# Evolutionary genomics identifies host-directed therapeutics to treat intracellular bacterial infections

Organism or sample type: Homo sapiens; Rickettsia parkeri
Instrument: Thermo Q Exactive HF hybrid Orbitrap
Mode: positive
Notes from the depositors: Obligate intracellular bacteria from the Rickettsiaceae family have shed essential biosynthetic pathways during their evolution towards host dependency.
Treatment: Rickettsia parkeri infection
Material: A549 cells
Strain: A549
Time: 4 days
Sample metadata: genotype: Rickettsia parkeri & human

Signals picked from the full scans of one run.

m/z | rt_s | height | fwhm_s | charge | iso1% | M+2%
552.0599 | 414 | 4.5e5 | 4 | - | - | -
707.0754 | 414 | 4.3e5 | 4 | 1 | 8 | -
499.0565 | 414 | 3.1e5 | 4 | 1 | 12 | 81
340.0471 | 414 | 3.1e5 | 4 | - | - | -
721.0551 | 414 | 2.5e5 | 4 | - | - | -
86.0964 | 415 | 5.8e5 | 2 | - | - | -
553.0585 | 415 | 4.1e5 | 4 | - | - | -
446.0534 | 415 | 3.7e5 | 4 | 1 | 22 | 61
554.0569 | 415 | 3.5e5 | 4 | 1 | 55 | 34
444.0564 | 415 | 3.0e5 | 4 | 1 | 31 | -
551.0614 | 415 | 2.8e5 | 4 | - | - | -
179.0405 | 415 | 2.3e5 | 4 | - | - | -
338.0499 | 415 | 3.7e5 | 4 | - | - | -
118.0651 | 417 | 2.9e6 | 3 | - | - | -
295.1651 | 418 | 3.1e5 | 4 | - | - | -
244.0927 | 418 | 2.8e5 | 5 | - | - | -
112.0505 | 418 | 2.6e5 | 6 | - | - | -
112.8957 | 419 | 2.9e6 | 5 | - | - | -
100.0757 | 419 | 1.4e6 | 4 | - | - | -
114.8927 | 419 | 1.0e6 | 5 | - | - | -
214.1017 | 419 | 3.7e5 | 4 | - | - | -
345.1842 | 419 | 2.4e5 | 2 | - | - | -
252.0452 | 419 | 8.2e5 | 6 | 1 | 10 | -
336.6904 | 419 | 2.8e5 | 3 | - | - | -
262.7578 | 419 | 2.7e5 | 4 | - | - | -
199.1883 | 420 | 5.6e5 | 27 | - | - | -
162.0760 | 420 | 5.2e5 | 11 | - | - | -
79.9897 | 420 | 2.7e5 | 9 | - | - | -
198.1764 | 420 | 2.4e5 | 29 | - | - | -
178.0862 | 421 | 2.2e6 | 3 | 1 | 12 | -
85.0284 | 421 | 2.2e6 | 3 | - | - | -
74.0964 | 421 | 1.6e6 | 5 | - | - | -
118.0862 | 421 | 1.6e6 | 5 | - | - | -
205.1208 | 421 | 1.1e6 | 4 | - | - | -
206.1356 | 421 | 9.3e5 | 3 | - | - | -
134.0270 | 421 | 7.5e5 | 5 | - | - | -
242.0789 | 421 | 4.9e5 | 3 | - | - | -
61.0398 | 421 | 3.5e5 | 34 | - | - | -
447.2381 | 421 | 3.3e5 | 2 | - | - | -
192.1380 | 421 | 2.7e5 | 30 | - | - | -
